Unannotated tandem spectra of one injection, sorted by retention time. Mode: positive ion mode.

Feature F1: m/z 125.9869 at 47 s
84.9600=1.00
84.9784=0.26
97.9594=0.19
102.9710=0.26
102.9897=0.29
114.1325=0.13
115.0520=0.22
115.9601=0.21
116.9707=0.25
125.9854=0.23

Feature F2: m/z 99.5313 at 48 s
77.9965=0.42
82.0153=0.45
84.9600=0.33
88.0229=0.90
88.1190=0.20
97.0289=1.00

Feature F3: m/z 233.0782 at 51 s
86.0963=0.12
87.0416=0.11
101.0971=0.13
145.0123=0.11
172.1109=0.11
178.9988=0.11
184.8775=0.11
209.9653=0.10
228.9636=0.12
233.0788=1.00

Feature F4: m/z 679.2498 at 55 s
257.0789=0.18
337.1050=0.54
338.1025=0.15
360.4088=0.15
365.1339=1.00
366.1407=0.30
400.9587=0.15
424.9757=0.18
432.1041=0.16
583.2831=0.16

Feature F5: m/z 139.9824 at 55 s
80.9474=0.27
82.0315=0.21
96.9642=0.14
98.9575=0.50
116.9671=0.36
121.9817=0.27
126.9634=0.24
137.0235=0.16
137.9934=0.19
139.9826=1.00

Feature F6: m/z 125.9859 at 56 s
84.9589=0.95
99.0011=0.33
102.9789=0.17
109.1040=0.44
110.9727=0.45
124.0456=0.51
125.9885=1.00

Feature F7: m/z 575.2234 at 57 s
261.1091=0.66
265.1296=0.08
321.2036=0.08
336.2487=0.08
337.1025=1.00
338.1077=0.25
365.1389=0.45
367.1358=0.16
406.9888=0.09
559.4821=0.08

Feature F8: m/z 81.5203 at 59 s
79.0147=1.00

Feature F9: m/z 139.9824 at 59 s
82.0271=0.27
83.0177=0.24
97.0632=0.27
97.9633=0.24
98.9536=0.49
113.9817=0.27
116.9671=0.29
121.9710=0.26
136.9607=0.24
139.9830=1.00

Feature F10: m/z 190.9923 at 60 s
87.0496=0.16
144.9980=0.19
148.9718=0.22
149.9663=0.23
150.9607=0.20
153.0799=0.16
166.9940=0.17
167.9772=1.00
168.9823=0.24
169.0160=0.15

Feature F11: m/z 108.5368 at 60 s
81.1229=0.17
84.9600=0.38
89.5054=0.45
97.0308=1.00
97.0641=0.08
98.5106=0.43
100.3051=0.28
106.5277=0.46

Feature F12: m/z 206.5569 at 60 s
105.0329=1.00
162.0104=0.75
167.1035=0.65
178.0404=0.50
181.0588=0.51
186.1178=0.54
188.1059=0.48
189.1271=0.47
195.0488=0.55
204.0522=0.52

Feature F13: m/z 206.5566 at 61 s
105.0369=0.58
115.0774=0.46
117.0006=0.63
143.9942=1.00
154.0160=0.51
160.9910=0.91
179.0046=0.71
183.9919=0.56
195.0484=0.50
195.1290=0.56

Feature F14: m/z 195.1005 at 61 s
107.0886=0.72
109.9843=0.50
126.9500=0.49
129.9506=0.53
136.0740=0.65
138.0611=0.55
155.0511=0.81
171.9780=1.00
172.9597=0.86
172.9889=0.61

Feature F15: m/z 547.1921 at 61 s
160.9896=0.21
233.0809=0.27
261.0149=0.13
262.1146=0.11
331.9533=0.14
337.1020=1.00
338.1033=0.25
355.1291=0.12
489.8660=0.12
540.0992=0.11

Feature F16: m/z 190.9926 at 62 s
83.9678=0.18
120.9693=0.17
125.9837=0.23
128.0208=0.18
140.0022=0.17
143.9967=0.23
145.0219=0.18
149.9672=0.27
149.9887=0.17
167.9760=1.00

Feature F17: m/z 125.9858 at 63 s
79.0677=0.09
84.9594=1.00
102.9649=0.15
104.0247=0.18
106.9879=0.18
107.0805=0.21
110.9749=0.13
115.0241=0.21
124.0568=0.22
125.9886=0.09

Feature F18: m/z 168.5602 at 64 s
84.9582=0.53
86.9582=0.53
89.0658=0.72
105.0320=0.52
109.1020=0.61
141.9711=0.53
144.9607=0.52
146.0316=0.55
149.0625=0.67
149.9637=1.00

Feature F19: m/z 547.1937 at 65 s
233.0781=0.19
253.7555=0.10
314.0287=0.11
337.1065=1.00
338.1029=0.38
340.0659=0.10
344.9264=0.13
526.9609=0.10
527.0020=0.10
528.5229=0.10

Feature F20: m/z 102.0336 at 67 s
79.0173=0.77
84.9563=0.09
84.9728=0.15
87.9678=0.14
88.0237=1.00
91.0269=0.25
97.0286=0.20
100.0305=0.08

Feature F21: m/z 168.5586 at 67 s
97.9928=0.51
105.0317=0.86
125.9886=0.58
133.0177=0.53
137.0352=0.58
139.9878=1.00
149.9657=0.92
150.0180=0.47
150.9814=0.47
151.1022=0.63

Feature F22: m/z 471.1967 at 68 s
105.0348=0.42
233.0792=1.00
261.1106=0.66
262.1248=0.43
332.0544=0.39
334.9555=0.39
337.1096=0.50
411.8602=0.37
443.0165=0.46
449.5477=0.50

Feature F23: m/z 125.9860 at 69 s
80.9938=0.58
84.0588=0.35
84.9591=1.00
84.9800=0.59
85.9634=0.51
88.0273=0.64
90.0214=0.38
99.0088=0.38
102.9727=0.49
106.9938=0.42

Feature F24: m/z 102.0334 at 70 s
77.9806=0.03
79.0178=0.47
80.0323=0.06
84.9591=0.06
88.0227=1.00
89.0226=0.06
91.0256=0.07
97.0290=0.35
99.9826=0.03
100.0325=0.07

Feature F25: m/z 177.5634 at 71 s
95.0821=0.36
115.9791=0.32
123.0489=0.44
132.0058=1.00
135.0985=0.34
150.0057=0.35
160.9895=0.32
165.0408=0.49
166.1640=0.38
173.0433=0.23

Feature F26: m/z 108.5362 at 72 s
87.0007=0.86
88.0237=0.94
97.0268=1.00
99.0208=0.26
106.0295=1.00

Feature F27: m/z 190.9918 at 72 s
125.0018=0.26
125.9684=0.27
125.9890=0.28
130.0863=0.43
149.9659=0.49
151.9601=0.23
167.9757=1.00
168.0402=0.25
169.9554=0.30
190.9907=0.34

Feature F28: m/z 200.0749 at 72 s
91.0516=0.37
117.9315=0.38
123.0379=0.42
137.0956=0.42
155.0149=1.00
157.0110=0.46
158.0565=0.40
178.0137=0.59
187.1198=0.52
189.1351=0.40

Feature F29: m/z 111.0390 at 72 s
78.9757=0.37
88.0224=0.36
97.0282=1.00
99.0145=0.20
100.0343=0.32
109.0355=0.31

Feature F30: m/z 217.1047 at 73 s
105.0336=0.35
126.0644=0.25
141.0840=0.22
160.9946=0.30
178.9998=0.39
186.0552=0.29
200.0714=0.34
203.9242=0.26
204.0604=0.27
217.1025=1.00

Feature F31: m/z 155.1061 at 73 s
95.0856=0.59
99.0010=0.50
105.0267=0.52
107.0865=0.50
109.1018=1.00
110.0030=0.60
111.0711=0.50
133.0566=0.52
152.0410=0.53
155.1036=0.91

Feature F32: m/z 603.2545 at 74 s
197.0150=0.16
261.1059=0.41
297.0670=0.19
334.3519=0.15
365.1355=1.00
366.1488=0.27
416.0511=0.14
423.0515=0.16
541.4351=0.14
572.5748=0.18

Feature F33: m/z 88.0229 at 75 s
87.0026=0.80
88.0199=1.00

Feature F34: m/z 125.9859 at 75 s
84.9379=0.42
84.9603=1.00
96.9778=0.16
102.9708=0.30
107.0453=0.22

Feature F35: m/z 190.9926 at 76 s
96.0948=0.13
105.9825=0.15
121.9738=0.16
130.0873=0.42
154.9696=0.16
166.9782=0.24
167.9771=1.00
168.9760=0.12
179.0471=0.12
190.9907=0.13

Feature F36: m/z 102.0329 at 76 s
79.0163=0.42
84.9586=0.25
88.0231=1.00
90.0479=0.19
95.9254=0.07
97.0309=0.19
97.0522=0.03
97.1090=0.05
97.1306=0.06
98.8982=0.08

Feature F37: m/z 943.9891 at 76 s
195.0900=0.44
389.0415=0.47
475.2439=0.49
494.0197=0.34
532.2450=0.39
567.3393=0.40
780.3816=0.34
883.8517=0.34
902.2404=0.38
943.9883=1.00

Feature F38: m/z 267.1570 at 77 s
105.0328=1.00
152.9518=0.63
178.0243=0.75
186.1149=0.66
195.0983=0.59
208.0101=0.67
209.0782=0.55
209.1185=0.67
223.1258=0.62
245.0488=0.63

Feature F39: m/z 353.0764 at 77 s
95.0840=0.57
105.0369=0.62
111.1193=0.58
143.0295=0.66
267.0536=1.00
285.1609=0.59
296.1459=0.90
303.8561=0.58
328.1642=0.59
350.1967=0.67

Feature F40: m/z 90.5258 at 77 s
79.0174=1.00
82.0170=0.05
87.0044=0.43
88.0228=0.88

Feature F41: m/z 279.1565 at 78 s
110.0739=0.66
149.0217=1.00
149.0576=0.60
162.9734=0.63
199.0140=0.73
205.0853=0.88
206.1020=0.57
222.0592=0.59
256.9174=0.60
274.9125=0.75

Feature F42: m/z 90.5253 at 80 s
79.0187=0.18
82.5365=0.19
85.5207=0.25
88.0227=1.00
88.5262=0.12
88.6329=0.07

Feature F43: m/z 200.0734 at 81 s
91.0566=0.42
113.9625=0.40
116.1077=0.46
148.1246=0.42
155.0199=1.00
159.9645=0.40
177.0840=0.40
180.0596=0.44
187.1200=0.37
190.0633=0.37

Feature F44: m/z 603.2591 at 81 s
105.0309=0.27
255.9677=0.24
261.1071=0.58
262.1179=0.30
296.2043=0.25
359.0470=0.30
365.1329=1.00
366.1353=0.43
373.7675=0.26
496.8833=0.24

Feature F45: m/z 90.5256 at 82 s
79.0193=0.27
79.5210=0.11
79.5671=0.02
85.6247=0.17
88.0245=1.00
88.6554=0.04

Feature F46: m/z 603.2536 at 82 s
157.8893=0.16
211.0552=0.16
261.1133=0.26
324.1501=0.17
365.1363=1.00
366.1386=0.17
408.0526=0.18
425.1851=0.15
475.1403=0.17
527.2256=0.17

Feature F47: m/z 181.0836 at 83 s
105.0353=0.44
106.0358=0.36
123.0799=0.39
141.9587=1.00
144.0014=0.33
157.9717=0.32
159.9660=0.67
162.0129=0.31
167.0449=0.33
181.0817=0.63

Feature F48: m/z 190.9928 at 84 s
84.9636=0.25
105.9621=0.20
123.9682=0.20
125.9685=0.28
130.0855=0.28
158.0416=0.19
160.0350=0.21
167.0598=0.19
167.9766=1.00
179.0791=0.19

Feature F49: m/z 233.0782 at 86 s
99.0821=0.15
160.9895=0.14
163.0749=0.15
172.0945=0.21
179.1057=0.14
180.1289=0.16
192.0721=0.15
198.1287=0.16
209.0718=0.20
233.0762=1.00

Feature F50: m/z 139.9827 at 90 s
80.9528=0.25
81.9451=0.23
82.0279=0.42
97.0640=0.23
98.9575=0.20
102.9688=0.19
116.9679=0.19
122.0629=0.23
126.9603=0.43
139.9832=1.00

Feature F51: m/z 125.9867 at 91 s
80.9904=0.52
84.9614=1.00
91.0564=0.46
99.0058=0.61
107.0842=0.30
108.0454=0.41
108.9898=0.19
125.9885=0.51

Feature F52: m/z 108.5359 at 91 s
79.0182=0.81
87.0045=0.58
88.0213=1.00
90.9466=0.69
95.0337=0.96
97.0249=0.38

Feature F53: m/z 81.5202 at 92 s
79.0175=1.00
81.5173=0.48

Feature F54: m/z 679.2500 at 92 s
337.1036=0.38
342.1440=0.12
346.0866=0.10
365.1359=1.00
365.2146=0.10
366.1385=0.19
407.1453=0.09
409.8255=0.09
533.5074=0.11
563.1092=0.12

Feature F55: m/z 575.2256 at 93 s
215.0859=0.09
261.1094=0.62
305.0424=0.09
337.1053=1.00
338.1116=0.30
365.1413=0.15
366.1426=0.14
466.0009=0.08
474.1868=0.09
558.1658=0.09

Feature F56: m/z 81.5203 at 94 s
77.0249=0.68
78.3814=0.54
79.0174=1.00

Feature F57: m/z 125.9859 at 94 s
84.9604=1.00
102.9688=0.83
106.9919=0.15
109.0639=0.65
123.0356=0.40
124.0278=0.41

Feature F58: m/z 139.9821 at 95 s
80.9420=0.28
84.9581=0.13
98.9558=0.19
100.0264=0.13
114.0919=0.19
116.9489=0.14
116.9674=0.33
126.9592=0.17
134.9738=0.17
139.9818=1.00

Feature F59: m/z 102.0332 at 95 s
79.0175=0.85
80.0341=0.18
84.9596=0.29
85.0662=0.13
88.0228=1.00
88.0628=0.03
91.0257=0.18
97.0275=0.53
100.0307=0.14

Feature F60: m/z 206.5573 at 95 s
105.0337=1.00
131.0938=0.44
149.0938=0.45
160.9844=0.46
176.9965=0.43
179.0004=0.49
182.1222=0.46
189.0667=0.40
195.0483=0.78
197.0108=0.42

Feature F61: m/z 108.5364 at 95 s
79.0146=0.54
88.0292=1.00
97.9946=0.63
106.1012=0.10

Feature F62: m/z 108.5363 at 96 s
89.5054=0.30
98.5144=1.00
108.5399=0.29

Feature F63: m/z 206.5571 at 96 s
84.9600=0.30
85.0644=0.31
105.0345=1.00
106.0378=0.35
143.9917=0.28
150.8373=0.30
177.0363=0.31
194.0418=0.32
197.0109=0.45
203.0479=0.40

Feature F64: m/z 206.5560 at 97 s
105.0334=0.69
141.9757=0.51
161.1005=0.47
164.9770=0.48
165.1149=0.43
167.0365=0.40
178.9966=0.46
185.0856=0.45
195.0511=1.00
197.0104=0.50

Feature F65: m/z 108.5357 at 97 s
84.9566=0.77
93.0478=0.74
96.0111=1.00
97.0189=0.98
97.9868=0.57
100.1318=0.51
106.0316=0.93

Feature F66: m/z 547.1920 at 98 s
233.0742=0.25
257.1618=0.16
261.1080=0.16
266.9000=0.15
282.8390=0.20
332.0329=0.15
337.1055=1.00
338.1066=0.28
339.1496=0.18
366.1497=0.18

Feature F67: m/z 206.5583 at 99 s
105.0322=1.00
143.9964=0.33
147.1099=0.23
160.9920=0.31
174.0464=0.28
177.0653=0.30
187.1171=0.26
195.0540=0.35
196.0687=0.35
197.0103=0.28

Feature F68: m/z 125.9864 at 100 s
84.9603=1.00
94.9581=0.26
95.1015=0.22
102.0007=0.37
103.0294=0.45
103.9902=0.33
109.1019=0.36
110.9727=0.09
124.0456=0.46
125.9863=0.34

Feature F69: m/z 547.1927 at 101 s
115.9584=0.16
233.0762=0.35
276.0426=0.23
291.0429=0.22
336.9892=0.19
337.1020=1.00
338.1117=0.35
345.2143=0.18
406.0227=0.17
527.0034=0.21

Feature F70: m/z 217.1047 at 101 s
84.9563=0.42
105.0343=1.00
152.1563=0.47
160.9916=0.48
165.0920=0.52
176.9913=0.43
193.1179=0.52
194.9457=0.71
202.0802=0.46
217.1061=0.55

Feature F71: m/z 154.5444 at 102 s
88.0256=0.62
95.0512=0.92
95.0802=0.86
105.0341=0.98
109.1045=1.00
113.9668=0.58
127.0396=0.94
130.9801=0.81
131.9718=0.72
140.9755=0.62

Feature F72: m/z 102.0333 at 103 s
79.0171=0.52
79.0659=0.05
84.9608=0.70
88.0235=1.00
90.9388=0.26
91.0299=0.25
91.9903=0.05
92.9673=0.12
97.0275=0.48
100.0333=0.31

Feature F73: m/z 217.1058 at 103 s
97.1071=0.38
100.0225=0.40
105.0340=0.74
144.0228=0.37
160.9987=0.42
181.0293=0.37
195.0474=0.68
197.0153=0.55
207.0620=0.40
217.1059=1.00

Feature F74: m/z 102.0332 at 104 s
79.0174=0.60
80.0164=0.05
81.0280=0.06
84.9606=0.03
88.0224=1.00
88.8989=0.04
89.8613=0.02
91.0294=0.10
97.0275=0.18
100.0304=0.09

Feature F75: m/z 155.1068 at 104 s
77.0389=0.47
79.0536=0.52
88.0256=0.73
105.0492=0.47
109.1041=0.53
112.0182=0.48
113.0771=0.53
126.9993=0.55
143.0581=0.50
155.1048=1.00

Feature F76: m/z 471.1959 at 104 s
221.0815=0.24
233.0097=0.29
235.0902=0.17
261.1093=1.00
281.9638=0.18
301.0556=0.21
331.0629=0.23
409.0009=0.20
422.9904=0.19
442.1680=0.20

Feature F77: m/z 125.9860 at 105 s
82.0621=0.40
84.9593=1.00
93.0267=0.47
120.9955=0.39
125.9841=0.47

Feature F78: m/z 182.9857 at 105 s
97.9683=0.54
105.0358=0.29
123.0799=0.27
125.9863=0.27
126.0622=0.38
128.0703=0.26
141.9587=1.00
142.9620=0.41
155.0648=0.35
159.9683=0.66

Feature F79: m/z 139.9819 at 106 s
82.0242=0.23
97.0672=0.24
98.9575=0.21
116.9656=0.62
120.9758=0.23
121.0283=0.25
121.9728=0.19
126.9627=0.19
127.0395=0.26
139.9813=1.00

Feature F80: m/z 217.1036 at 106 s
105.0321=1.00
117.0006=0.31
158.0863=0.36
160.9876=0.77
176.9331=0.49
181.0613=0.31
195.0516=0.51
207.0533=0.32
212.9569=0.31
217.1068=0.48

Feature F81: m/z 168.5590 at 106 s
98.9567=0.66
115.0283=0.55
123.0798=0.70
128.0387=0.56
139.9839=1.00
146.9918=0.67
147.0303=0.57
151.0913=0.57
157.0563=0.80
167.0417=0.53

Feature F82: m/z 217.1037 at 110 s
92.0875=0.22
105.0354=0.45
126.0064=0.22
179.0131=0.24
194.9401=0.35
195.0517=0.45
195.1317=0.26
197.0072=0.47
204.0520=0.43
217.1026=1.00

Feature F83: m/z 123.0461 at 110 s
79.0182=0.90
88.0247=0.91
89.9970=0.50
102.0328=1.00
111.0376=0.88
123.0489=0.76

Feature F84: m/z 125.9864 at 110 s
84.9600=1.00
85.0278=0.29
99.0802=0.16
102.9688=0.34
107.0824=0.25
124.0301=0.35
125.9863=0.30

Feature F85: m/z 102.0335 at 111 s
77.9631=0.13
79.0167=1.00
84.9622=0.34
88.0227=0.97
88.0680=0.22
89.0395=0.13
91.0260=0.24
97.0287=0.19
100.0337=0.14

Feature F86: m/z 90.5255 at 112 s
77.9754=0.16
79.0173=1.00
82.0819=0.09
85.0241=0.29
88.0236=1.00
88.0722=0.10

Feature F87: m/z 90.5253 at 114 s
79.0184=0.66
88.0236=1.00

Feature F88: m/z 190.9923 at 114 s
84.9580=0.43
98.9555=0.35
101.9625=0.36
121.9762=0.57
139.9961=0.38
144.0180=0.34
158.0566=0.43
160.1405=0.37
166.9832=0.38
167.9767=1.00

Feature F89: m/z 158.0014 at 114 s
87.9435=0.64
95.0913=0.54
106.0439=1.00
106.9944=0.88
116.9726=0.50
124.0079=0.62
141.0982=0.65
142.9819=0.52
143.0461=0.54
157.9981=0.53

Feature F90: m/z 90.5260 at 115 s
77.5388=0.43
79.0157=0.72
88.0242=1.00
90.5262=0.56

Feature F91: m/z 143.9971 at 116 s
84.9604=0.46
98.1009=0.26
98.9812=0.20
105.0348=0.28
122.0145=0.38
125.9841=1.00
128.1647=0.05
129.0056=0.03
132.0448=0.43
143.9952=0.73

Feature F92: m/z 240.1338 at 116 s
90.0630=0.26
94.9445=0.17
105.0335=0.44
163.0752=1.00
164.0766=0.28
177.9818=0.17
181.0836=0.21
218.0146=0.16
221.1463=0.14
230.0806=0.16

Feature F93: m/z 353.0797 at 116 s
83.0828=0.77
213.0845=0.84
237.0021=0.85
268.9893=0.90
294.0999=1.00
295.0554=0.87
297.1663=0.89
304.2928=0.79
321.1178=0.84
344.0882=0.85

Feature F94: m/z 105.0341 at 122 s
78.5065=0.24
90.0159=0.37
92.0189=0.46
95.7405=0.09
105.0315=1.00

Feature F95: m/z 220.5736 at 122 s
105.0321=0.79
143.9942=0.36
148.0955=0.53
160.9882=0.44
178.9299=0.35
178.9993=1.00
184.0081=0.39
188.9766=0.44
197.0064=0.42
209.0682=0.42

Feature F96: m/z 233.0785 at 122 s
106.0480=0.10
113.9731=0.11
128.8905=0.12
163.0698=0.09
169.0003=0.12
183.0841=0.10
187.0274=0.18
206.0107=0.09
209.0705=0.12
233.0779=1.00

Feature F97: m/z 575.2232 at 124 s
251.1019=0.15
261.1091=0.91
263.1198=0.14
329.8881=0.17
337.1056=1.00
338.1081=0.31
365.1332=0.36
377.0919=0.15
447.8634=0.18
453.1467=0.15

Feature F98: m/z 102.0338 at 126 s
78.9493=0.50
79.0182=0.84
82.0206=0.45
84.9599=0.71
88.0243=1.00
91.0487=0.08
97.0249=0.36
99.9727=0.17
100.0702=0.14

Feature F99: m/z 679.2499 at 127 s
311.9358=0.10
337.1050=0.70
365.1364=1.00
365.1941=0.09
366.1370=0.49
367.1436=0.23
401.8950=0.10
459.0786=0.11
514.0156=0.11
539.4202=0.10

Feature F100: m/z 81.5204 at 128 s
79.0192=1.00
79.5210=0.42
79.5919=0.21

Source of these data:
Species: Homo sapiens
Instrument: maXis (Bruker Daltonics maXis series)
Preparation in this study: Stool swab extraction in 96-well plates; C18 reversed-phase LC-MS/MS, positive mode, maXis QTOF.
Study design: Human stool samples were profiled to compare high and low biomass swab and extraction approaches by LC-MS/MS. Runs include a dilution series of a stool sample and plate-based swab extractions.
This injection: material: human stool
Title: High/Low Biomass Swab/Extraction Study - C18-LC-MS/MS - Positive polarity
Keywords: HighBiomass, LowBiomass
Accession: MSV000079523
